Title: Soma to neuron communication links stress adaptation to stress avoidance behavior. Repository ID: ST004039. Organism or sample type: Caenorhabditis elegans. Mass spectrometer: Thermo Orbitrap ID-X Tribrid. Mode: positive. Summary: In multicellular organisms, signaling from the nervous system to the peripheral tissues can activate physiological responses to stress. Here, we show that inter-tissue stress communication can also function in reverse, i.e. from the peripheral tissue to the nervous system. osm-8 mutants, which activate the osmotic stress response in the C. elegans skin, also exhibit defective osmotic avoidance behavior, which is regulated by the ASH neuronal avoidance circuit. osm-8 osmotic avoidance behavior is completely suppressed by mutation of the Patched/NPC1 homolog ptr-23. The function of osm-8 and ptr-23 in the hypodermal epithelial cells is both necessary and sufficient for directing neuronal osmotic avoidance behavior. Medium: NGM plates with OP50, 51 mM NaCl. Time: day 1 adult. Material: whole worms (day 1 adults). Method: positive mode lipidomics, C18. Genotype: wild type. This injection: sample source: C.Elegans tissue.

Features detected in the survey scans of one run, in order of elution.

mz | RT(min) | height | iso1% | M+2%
796.621 | 15.35 | 7.2e5 | 42 | 15
1464.097 | 15.35 | 2.8e5 | 90 | -
789.581 | 15.35 | 2.1e5 | - | -
810.598 | 15.37 | 1.5e6 | 49 | 13
702.544 | 15.37 | 9.5e5 | 41 | -
788.664 | 15.37 | 3.3e5 | - | -
788.578 | 15.37 | 2.6e5 | - | -
754.536 | 15.37 | 1.8e5 | 62 | -
672.556 | 15.40 | 6.8e5 | 52 | -
544.494 | 15.43 | 1.4e6 | 37 | -
760.641 | 15.43 | 7.2e5 | 26 | -
572.525 | 15.43 | 6.9e5 | - | -
674.572 | 15.43 | 3.0e5 | - | -
651.496 | 15.43 | 2.3e5 | - | -
566.551 | 15.43 | 1.8e5 | - | -
717.591 | 15.45 | 8.4e5 | 39 | -
1432.110 | 15.45 | 3.7e5 | 69 | -
901.711 | 15.45 | 3.0e5 | 62 | 18
738.567 | 15.48 | 1.3e6 | 53 | 23
770.569 | 15.48 | 9.0e5 | 42 | -
1486.121 | 15.48 | 5.5e5 | 79 | 45
766.598 | 15.48 | 4.3e5 | 51 | -
779.593 | 15.48 | 3.0e5 | 70 | -
829.679 | 15.48 | 2.2e5 | - | -
750.540 | 15.50 | 1.1e6 | 46 | -
775.632 | 15.50 | 7.6e5 | 46 | -
815.663 | 15.50 | 6.5e5 | 50 | -
477.503 | 15.50 | 5.0e5 | - | -
650.572 | 15.50 | 3.9e5 | 54 | -
495.514 | 15.50 | 3.8e5 | - | -
627.496 | 15.50 | 3.3e5 | - | -
728.601 | 15.50 | 3.2e5 | - | -
1482.127 | 15.50 | 3.2e5 | 97 | 52
1448.105 | 15.50 | 2.4e5 | 97 | -
540.572 | 15.50 | 2.3e5 | - | -
720.554 | 15.53 | 2.0e6 | 44 | 11
708.512 | 15.53 | 3.7e5 | - | -
1418.095 | 15.53 | 3.5e5 | - | -
1474.121 | 15.53 | 1.8e5 | 97 | -
450.270 | 15.53 | 1.7e5 | - | -
584.525 | 15.55 | 7.6e5 | 39 | -
786.637 | 15.55 | 6.2e5 | 51 | -
360.238 | 15.55 | 2.2e5 | - | -
686.572 | 15.58 | 6.1e5 | 57 | -
420.259 | 15.58 | 3.6e5 | 20 | -
589.480 | 15.58 | 3.1e5 | 46 | -
730.656 | 15.58 | 2.6e5 | 49 | -
434.275 | 15.58 | 1.9e5 | - | -
712.525 | 15.58 | 1.8e5 | - | -
784.585 | 15.60 | 1.9e6 | 56 | -
838.632 | 15.60 | 9.1e5 | 62 | -
840.648 | 15.60 | 8.6e5 | 55 | 18
760.621 | 15.63 | 2.2e6 | 45 | 14
766.574 | 15.63 | 1.4e6 | 49 | -
774.601 | 15.63 | 1.0e6 | 50 | 29
836.614 | 15.63 | 8.6e5 | 53 | -
758.606 | 15.63 | 4.9e5 | 46 | -
700.551 | 15.63 | 3.9e5 | 52 | -
784.619 | 15.63 | 2.1e5 | 52 | -
796.585 | 15.65 | 2.4e6 | 49 | 13
747.601 | 15.65 | 2.0e6 | 47 | 14
704.559 | 15.65 | 2.0e6 | 47 | -
610.541 | 15.65 | 7.6e5 | 47 | -
634.541 | 15.65 | 2.2e5 | - | -
304.175 | 15.65 | 2.0e5 | - | -
714.624 | 15.65 | 2.0e5 | - | -
660.556 | 15.68 | 1.9e6 | 47 | 11
436.342 | 15.68 | 1.4e6 | 29 | -
768.591 | 15.68 | 1.2e6 | 49 | 10
688.588 | 15.68 | 3.8e5 | 43 | -
364.233 | 15.68 | 3.7e5 | 19 | -
350.217 | 15.68 | 3.7e5 | - | -
390.249 | 15.68 | 3.6e5 | - | -
448.291 | 15.68 | 3.3e5 | 27 | -
665.512 | 15.68 | 3.0e5 | - | -
334.222 | 15.68 | 2.6e5 | - | -
392.264 | 15.68 | 2.5e5 | - | -
352.233 | 15.68 | 2.1e5 | - | -
462.306 | 15.68 | 2.0e5 | - | -
374.254 | 15.68 | 2.0e5 | - | -
418.280 | 15.68 | 1.9e5 | - | -
700.588 | 15.70 | 1.9e6 | 51 | 11
798.637 | 15.70 | 1.6e6 | 54 | 16
756.591 | 15.70 | 1.0e6 | 47 | -
413.266 | 15.70 | 4.8e5 | 32 | -
406.244 | 15.70 | 4.3e5 | - | -
408.259 | 15.70 | 3.6e5 | - | -
478.389 | 15.70 | 3.5e5 | - | -
750.559 | 15.70 | 3.0e5 | 55 | -
464.285 | 15.70 | 2.3e5 | - | -
478.301 | 15.70 | 1.8e5 | - | -
709.515 | 15.70 | 1.8e5 | - | -
677.511 | 15.73 | 1.6e6 | 47 | 11
852.647 | 15.73 | 1.1e6 | 54 | 18
744.586 | 15.73 | 4.0e5 | 49 | -
698.572 | 15.73 | 2.6e5 | 55 | -
566.551 | 15.73 | 2.4e5 | - | -
353.305 | 15.73 | 2.4e5 | - | -
764.582 | 15.76 | 1.6e6 | 53 | -
752.556 | 15.76 | 1.1e6 | 49 | -
792.613 | 15.76 | 5.3e5 | 58 | -
969.711 | 15.76 | 4.3e5 | 67 | -
805.610 | 15.76 | 2.7e5 | - | -
636.571 | 15.78 | 5.5e5 | 52 | -
619.545 | 15.78 | 4.5e5 | - | -
817.679 | 15.78 | 3.6e5 | 55 | -
778.574 | 15.78 | 2.4e5 | - | -
598.579 | 15.78 | 2.4e5 | - | -
831.694 | 15.78 | 2.4e5 | - | -
494.493 | 15.78 | 2.0e5 | - | -
596.561 | 15.81 | 1.6e6 | 44 | -
808.585 | 15.81 | 1.3e6 | 54 | -
720.554 | 15.81 | 9.4e5 | 42 | 10
578.551 | 15.81 | 8.7e5 | 43 | -
664.603 | 15.81 | 4.9e5 | 37 | -
686.593 | 15.81 | 3.2e5 | 48 | -
677.598 | 15.81 | 2.8e5 | - | -
847.690 | 15.81 | 1.9e5 | - | -
1492.130 | 15.83 | 1.7e6 | 102 | 50
648.556 | 15.83 | 7.5e5 | - | -
826.632 | 15.83 | 7.2e5 | 48 | -
1446.126 | 15.83 | 5.8e5 | 85 | 39
768.551 | 15.83 | 5.5e5 | 50 | -
1438.120 | 15.83 | 2.9e5 | - | -
1488.136 | 15.83 | 2.8e5 | 82 | -
858.624 | 15.83 | 2.8e5 | 60 | -
780.590 | 15.83 | 2.3e5 | - | -
690.543 | 15.83 | 2.2e5 | - | -
833.674 | 15.83 | 1.9e5 | - | -
1462.119 | 15.86 | 1.1e6 | 104 | 48
834.669 | 15.86 | 4.9e5 | 64 | -
544.494 | 15.86 | 3.8e5 | - | -
798.599 | 15.86 | 2.9e5 | 43 | -
738.541 | 15.86 | 2.9e5 | 50 | -
860.685 | 15.86 | 2.9e5 | 56 | -
1484.143 | 15.86 | 2.1e5 | 117 | 54
1433.113 | 15.86 | 1.7e5 | 73 | -
1470.126 | 15.88 | 5.0e5 | 91 | 57
658.562 | 15.88 | 2.4e5 | 46 | -
784.585 | 15.91 | 1.0e6 | 49 | -
649.560 | 15.91 | 4.1e5 | - | -
844.689 | 15.91 | 3.9e5 | 51 | -
776.556 | 15.91 | 3.1e5 | 42 | -
872.685 | 15.93 | 1.8e6 | 58 | 18
791.663 | 15.93 | 1.3e6 | 45 | 13
836.613 | 15.93 | 9.0e5 | 48 | 19
1489.204 | 15.93 | 5.1e5 | 109 | 75
773.690 | 15.93 | 4.7e5 | - | -
628.588 | 15.96 | 1.8e6 | 42 | 8
831.706 | 15.96 | 1.3e6 | 53 | -
760.621 | 15.96 | 8.3e5 | 56 | 23
852.647 | 15.98 | 8.8e5 | 67 | -
610.541 | 15.98 | 8.3e5 | 42 | -
773.725 | 15.98 | 2.4e5 | - | -
406.304 | 15.98 | 1.8e5 | - | -
1415.161 | 15.98 | 1.8e5 | - | -
766.574 | 16.01 | 1.4e6 | 44 | -
714.624 | 16.01 | 8.0e5 | 48 | -
378.212 | 16.01 | 7.5e5 | - | -
664.587 | 16.01 | 4.3e5 | 55 | -
641.512 | 16.01 | 3.7e5 | 42 | -
807.686 | 16.01 | 2.1e5 | - | -
764.583 | 16.03 | 9.8e5 | 52 | -
796.585 | 16.03 | 6.7e5 | 52 | -
413.266 | 16.03 | 5.1e5 | - | -
670.634 | 16.03 | 4.3e5 | - | -
478.389 | 16.03 | 3.8e5 | - | -
688.551 | 16.03 | 2.1e5 | - | -
511.509 | 16.06 | 2.2e6 | 36 | -
598.541 | 16.06 | 1.0e6 | 44 | -
433.477 | 16.06 | 6.0e5 | 39 | -
556.566 | 16.06 | 5.8e5 | - | -
493.498 | 16.06 | 4.5e5 | - | -
761.653 | 16.06 | 3.2e5 | - | -
622.577 | 16.06 | 2.4e5 | - | -
758.570 | 16.06 | 2.3e5 | - | -
603.496 | 16.06 | 2.1e5 | - | -
835.690 | 16.09 | 1.2e6 | 50 | -
684.614 | 16.09 | 5.6e5 | 56 | -
525.561 | 16.09 | 5.0e5 | - | -
672.650 | 16.09 | 4.5e5 | - | -
712.645 | 16.11 | 1.9e6 | 44 | -
691.585 | 16.11 | 1.8e6 | 48 | 11
497.529 | 16.11 | 1.3e6 | 30 | -
756.707 | 16.11 | 1.2e6 | 54 | -
461.508 | 16.11 | 7.1e5 | - | -
808.627 | 16.11 | 6.8e5 | 61 | 18
759.637 | 16.11 | 5.8e5 | 51 | -
770.723 | 16.11 | 3.8e5 | - | -
1472.263 | 16.11 | 3.5e5 | - | -
624.593 | 16.11 | 3.0e5 | - | -
1387.169 | 16.11 | 2.7e5 | - | -
742.692 | 16.11 | 2.2e5 | - | -
728.676 | 16.11 | 2.2e5 | 58 | -
833.711 | 16.11 | 2.1e5 | - | -
740.556 | 16.11 | 1.7e5 | - | -
825.645 | 16.14 | 5.4e5 | 45 | -
1471.227 | 16.14 | 2.7e5 | - | -
1142.645 | 16.14 | 2.3e5 | 94 | 71
800.616 | 16.16 | 5.2e5 | - | -
812.653 | 16.16 | 3.9e5 | 47 | -
1434.124 | 16.16 | 3.0e5 | 85 | 66
714.567 | 16.16 | 2.5e5 | - | -
1433.114 | 16.16 | 2.0e5 | - | -
738.541 | 16.19 | 2.9e5 | 45 | -
778.572 | 16.19 | 2.0e5 | - | -
686.572 | 16.21 | 1.2e6 | 56 | -
341.305 | 16.21 | 6.0e5 | - | -
643.530 | 16.21 | 5.4e5 | - | -
701.583 | 16.21 | 4.8e5 | 47 | -
638.572 | 16.21 | 4.4e5 | - | -
615.497 | 16.21 | 4.0e5 | 35 | -
325.274 | 16.21 | 3.4e5 | - | -
1259.022 | 16.21 | 2.6e5 | - | -
360.202 | 16.21 | 1.8e5 | - | -
840.647 | 16.24 | 1.3e6 | 51 | 16
741.554 | 16.24 | 1.1e6 | - | -
784.585 | 16.24 | 5.0e5 | 59 | -
681.485 | 16.24 | 4.5e5 | 39 | -
364.233 | 16.24 | 3.7e5 | - | -
392.228 | 16.24 | 3.4e5 | - | -
750.558 | 16.24 | 3.1e5 | - | -
743.553 | 16.24 | 3.0e5 | - | -
672.650 | 16.26 | 7.9e5 | 43 | -
525.561 | 16.26 | 6.2e5 | 42 | -
478.389 | 16.26 | 4.1e5 | - | -
655.624 | 16.26 | 3.5e5 | - | -
794.567 | 16.26 | 3.4e5 | 42 | -
790.598 | 16.26 | 2.5e5 | - | -
764.556 | 16.26 | 2.0e5 | - | -
507.550 | 16.29 | 3.9e5 | - | -
408.259 | 16.29 | 3.6e5 | - | -
388.269 | 16.29 | 2.5e5 | - | -
392.264 | 16.29 | 2.3e5 | - | -
818.671 | 16.31 | 1.3e6 | 51 | -
704.559 | 16.31 | 1.3e6 | 45 | -
800.653 | 16.31 | 7.1e5 | 54 | -
768.591 | 16.31 | 4.9e5 | 54 | -
762.592 | 16.31 | 3.6e5 | - | -
575.503 | 16.31 | 3.5e5 | 41 | -
708.512 | 16.31 | 3.4e5 | - | -
967.775 | 16.31 | 2.9e5 | - | -
758.606 | 16.31 | 2.5e5 | - | -
770.606 | 16.31 | 2.3e5 | 61 | -
857.675 | 16.31 | 2.2e5 | 60 | -
679.431 | 16.34 | 2.2e6 | 47 | -
790.632 | 16.34 | 1.3e6 | 45 | 15
724.489 | 16.34 | 1.2e6 | 52 | -
633.616 | 16.34 | 6.4e5 | - | -
690.604 | 16.34 | 4.2e5 | 46 | -
667.528 | 16.34 | 2.3e5 | - | -
299.258 | 16.34 | 2.3e5 | - | -
674.572 | 16.36 | 1.8e6 | 47 | 11
1488.173 | 16.36 | 1.4e6 | 98 | 54
766.572 | 16.36 | 9.4e5 | 46 | -
852.648 | 16.36 | 5.3e5 | 57 | -
844.642 | 16.36 | 3.6e5 | - | -
850.630 | 16.36 | 3.2e5 | 65 | -
886.700 | 16.36 | 3.2e5 | 56 | -
604.579 | 16.36 | 2.8e5 | - | -
702.603 | 16.36 | 2.2e5 | - | -
845.711 | 16.36 | 2.1e5 | - | -
1462.158 | 16.39 | 1.3e6 | 90 | -
860.685 | 16.39 | 9.0e5 | 56 | -
810.601 | 16.39 | 7.7e5 | 58 | -
832.691 | 16.39 | 5.0e5 | 53 | -
1465.169 | 16.39 | 1.8e5 | - | -
798.638 | 16.39 | 1.8e5 | - | -
1436.141 | 16.41 | 7.3e5 | 81 | 38
824.613 | 16.41 | 6.1e5 | 54 | -
796.619 | 16.41 | 4.8e5 | 47 | -
761.616 | 16.41 | 4.4e5 | 51 | -
1492.204 | 16.41 | 1.9e5 | 69 | -
787.669 | 16.44 | 2.3e6 | 53 | -
740.582 | 16.44 | 2.1e6 | 57 | -
768.613 | 16.44 | 9.6e5 | 53 | -
740.557 | 16.44 | 6.5e5 | - | -
745.538 | 16.44 | 2.8e5 | - | -
432.296 | 16.44 | 2.3e5 | - | -
624.556 | 16.46 | 1.5e6 | - | -
918.681 | 16.46 | 3.4e5 | 73 | -
334.222 | 16.46 | 2.7e5 | - | -
352.233 | 16.46 | 2.2e5 | - | -
786.601 | 16.49 | 3.3e5 | - | -
648.556 | 16.49 | 3.3e5 | 51 | -
683.582 | 16.52 | 2.1e6 | 49 | -
726.624 | 16.52 | 2.1e6 | 40 | -
511.508 | 16.52 | 2.1e6 | 36 | -
822.600 | 16.52 | 1.8e6 | 57 | -
784.702 | 16.52 | 1.5e6 | 58 | -
1384.187 | 16.52 | 1.2e6 | - | -
890.650 | 16.52 | 8.6e5 | 64 | 17
770.652 | 16.52 | 6.6e5 | 68 | -
742.656 | 16.52 | 4.0e5 | - | -
721.538 | 16.52 | 4.0e5 | - | -
432.259 | 16.52 | 1.9e5 | - | -
580.566 | 16.54 | 9.2e5 | 42 | -
1413.149 | 16.54 | 8.8e5 | - | -
1474.157 | 16.54 | 6.5e5 | 104 | 46
1103.940 | 16.54 | 6.1e5 | - | -
664.551 | 16.54 | 3.7e5 | 46 | -
1486.157 | 16.54 | 3.3e5 | 132 | -
562.555 | 16.54 | 3.1e5 | - | -
612.594 | 16.54 | 3.0e5 | - | -
563.465 | 16.54 | 2.6e5 | - | -
700.640 | 16.54 | 2.2e5 | - | -
858.703 | 16.57 | 8.6e5 | 51 | -
702.567 | 16.57 | 8.6e5 | 52 | 54
840.647 | 16.57 | 8.2e5 | 55 | -
1490.153 | 16.57 | 7.6e5 | 90 | 53
632.559 | 16.57 | 6.9e5 | 41 | -
1271.050 | 16.57 | 5.7e5 | 83 | -
655.635 | 16.57 | 5.1e5 | 38 | -
613.598 | 16.57 | 3.3e5 | - | -
697.682 | 16.57 | 2.3e5 | - | -
752.556 | 16.59 | 2.2e6 | 41 | 11
790.632 | 16.59 | 1.8e6 | 57 | 16
1340.145 | 16.59 | 1.0e6 | 99 | 50
831.694 | 16.59 | 7.5e5 | 60 | -
668.630 | 16.59 | 5.8e5 | - | -
788.628 | 16.59 | 2.6e5 | - | -
480.308 | 16.59 | 2.3e5 | - | -
570.546 | 16.62 | 1.9e6 | 43 | -
768.590 | 16.62 | 1.4e6 | 41 | -
770.606 | 16.62 | 1.1e6 | 35 | 14
798.601 | 16.62 | 1.1e6 | 49 | -
730.541 | 16.62 | 8.1e5 | - | -
583.541 | 16.62 | 7.6e5 | - | -
568.530 | 16.62 | 7.4e5 | 27 | -
820.688 | 16.62 | 4.4e5 | - | -
465.467 | 16.62 | 4.1e5 | - | -
1337.097 | 16.62 | 4.0e5 | 72 | -
1482.123 | 16.62 | 3.2e5 | 103 | -
728.583 | 16.62 | 3.0e5 | 52 | -
598.541 | 16.62 | 3.0e5 | - | -
405.445 | 16.62 | 2.5e5 | - | -
547.470 | 16.64 | 6.7e5 | - | -
652.588 | 16.64 | 4.8e5 | 45 | -
626.536 | 16.64 | 3.3e5 | - | -
339.289 | 16.64 | 3.1e5 | - | -
325.273 | 16.64 | 2.1e5 | - | -
629.512 | 16.67 | 5.3e5 | 55 | -
805.679 | 16.67 | 3.7e5 | 60 | -
714.567 | 16.67 | 2.5e5 | - | -
1374.178 | 16.67 | 2.0e5 | - | -
325.201 | 16.67 | 1.9e5 | - | -
674.572 | 16.69 | 1.4e6 | 51 | -
809.651 | 16.69 | 9.2e5 | 47 | -
664.585 | 16.69 | 8.4e5 | 48 | -
866.663 | 16.69 | 6.8e5 | 52 | -
413.266 | 16.69 | 6.5e5 | - | -
687.661 | 16.69 | 5.5e5 | 41 | -
750.558 | 16.69 | 4.2e5 | - | -
708.511 | 16.69 | 3.6e5 | - | -
781.535 | 16.69 | 3.2e5 | 47 | -
843.694 | 16.69 | 1.7e5 | 67 | -
776.580 | 16.72 | 1.8e6 | 49 | 10
786.601 | 16.72 | 1.6e6 | - | -
565.567 | 16.72 | 1.2e6 | 40 | -
804.611 | 16.72 | 8.9e5 | 53 | -
1024.733 | 16.72 | 5.0e5 | - | -
478.389 | 16.72 | 5.0e5 | - | -
832.686 | 16.72 | 4.7e5 | 47 | -
610.625 | 16.72 | 4.6e5 | - | -
810.601 | 16.72 | 3.4e5 | 50 | -
623.620 | 16.72 | 2.5e5 | - | -
782.606 | 16.72 | 2.1e5 | 61 | -
606.582 | 16.72 | 1.7e5 | - | -
820.694 | 16.74 | 2.1e6 | 29 | 5
766.598 | 16.74 | 1.7e6 | 62 | 13
842.663 | 16.74 | 9.5e5 | 51 | 15
794.629 | 16.74 | 6.7e5 | - | -
589.519 | 16.74 | 5.5e5 | 37 | -
817.608 | 16.74 | 3.7e5 | 49 | -
807.624 | 16.74 | 3.2e5 | - | -
464.285 | 16.74 | 2.5e5 | - | -
746.606 | 16.77 | 2.1e6 | 47 | 10
849.705 | 16.77 | 9.7e5 | 56 | -
540.535 | 16.77 | 8.6e5 | 36 | -
782.568 | 16.77 | 2.4e5 | 41 | -
1492.167 | 16.79 | 1.2e6 | 101 | 40
1488.172 | 16.79 | 8.0e5 | 105 | 45
782.649 | 16.79 | 6.5e5 | 45 | -
662.572 | 16.79 | 6.4e5 | 39 | -
706.575 | 16.79 | 6.3e5 | 56 | -
878.663 | 16.79 | 4.5e5 | 49 | -
845.719 | 16.79 | 3.0e5 | 51 | -
822.642 | 16.79 | 2.0e5 | - | -
857.684 | 16.79 | 1.7e5 | - | -
833.711 | 16.82 | 5.2e5 | 51 | -
869.676 | 16.82 | 4.1e5 | 55 | -
548.504 | 16.82 | 4.1e5 | 45 | -
817.730 | 16.82 | 4.0e5 | 51 | -
786.636 | 16.82 | 3.9e5 | 48 | -
733.550 | 16.82 | 3.5e5 | - | -
591.571 | 16.82 | 2.5e5 | - | -
777.649 | 16.82 | 2.3e5 | 74 | -
762.637 | 16.82 | 2.1e5 | - | -
754.572 | 16.85 | 1.3e6 | 46 | -
770.606 | 16.85 | 5.5e5 | 53 | -
